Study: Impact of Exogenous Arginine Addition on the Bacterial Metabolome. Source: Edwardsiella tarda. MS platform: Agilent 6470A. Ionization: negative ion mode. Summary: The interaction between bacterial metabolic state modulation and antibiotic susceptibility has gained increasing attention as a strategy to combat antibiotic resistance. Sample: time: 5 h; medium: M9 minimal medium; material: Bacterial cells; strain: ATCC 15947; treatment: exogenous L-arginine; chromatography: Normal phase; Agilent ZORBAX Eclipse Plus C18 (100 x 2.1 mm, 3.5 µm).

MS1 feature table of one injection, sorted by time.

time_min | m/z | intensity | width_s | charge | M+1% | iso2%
4.99 | 849.336 | 4.2e5 | 4 | - | - | -
5.00 | 601.201 | 1.3e6 | 4 | 1 | 32 | -
5.00 | 645.765 | 5.8e5 | 6 | 2 | 112 | -
5.01 | 686.142 | 7.3e5 | 6 | - | - | -
5.02 | 1232.410 | 3.4e6 | 5 | 2 | 99 | -
5.02 | 1214.191 | 2.6e6 | 4 | 1 | 41 | -
5.02 | 303.610 | 2.5e6 | 4 | - | - | -
5.02 | 135.050 | 2.1e6 | 4 | - | - | -
5.02 | 1263.402 | 1.8e6 | 5 | 2 | 131 | -
5.02 | 1214.701 | 1.7e6 | 2 | 1 | 25 | -
5.02 | 136.104 | 1.5e6 | 5 | - | - | -
5.02 | 136.048 | 1.3e6 | 5 | - | - | -
5.02 | 303.735 | 1.3e6 | 4 | - | - | -
5.02 | 1205.938 | 1.1e6 | 4 | 2 | 96 | -
5.02 | 815.952 | 9.2e5 | 5 | 3 | 144 | -
5.02 | 1226.678 | 8.2e5 | 4 | - | - | -
5.02 | 1243.401 | 6.9e5 | 5 | 2 | 98 | -
5.02 | 303.860 | 5.4e5 | 4 | - | - | -
5.02 | 303.746 | 5.0e5 | 4 | - | - | -
5.02 | 544.225 | 3.8e5 | 5 | - | - | -
5.03 | 1239.890 | 1.7e6 | 5 | 2 | 167 | -
5.03 | 1215.018 | 1.4e6 | 3 | - | - | -
5.03 | 303.371 | 1.2e6 | 5 | - | - | -
5.03 | 303.496 | 1.2e6 | 5 | - | - | -
5.03 | 1215.076 | 9.6e5 | 4 | - | - | -
5.03 | 136.160 | 9.6e5 | 5 | - | - | -
5.03 | 303.621 | 7.8e5 | 5 | - | - | -
5.03 | 563.102 | 6.4e5 | 5 | - | - | -
5.03 | 1215.164 | 5.4e5 | 4 | - | - | -
5.03 | 1219.184 | 5.3e5 | 3 | 2 | 127 | -
5.03 | 136.216 | 4.7e5 | 4 | - | - | -
5.04 | 1214.577 | 1.6e6 | 5 | - | - | -
5.04 | 1219.433 | 8.0e5 | 3 | - | - | -
5.04 | 492.572 | 4.8e5 | 6 | - | - | -
5.04 | 202.997 | 4.5e5 | 32 | - | - | -
5.04 | 181.049 | 4.2e5 | 4 | - | - | -
5.04 | 485.564 | 4.0e5 | 5 | 2 | 46 | -
5.05 | 1214.773 | 9.0e5 | 4 | - | - | -
5.05 | 1226.184 | 8.4e5 | 4 | - | - | -
5.05 | 1201.391 | 7.8e5 | 4 | - | - | -
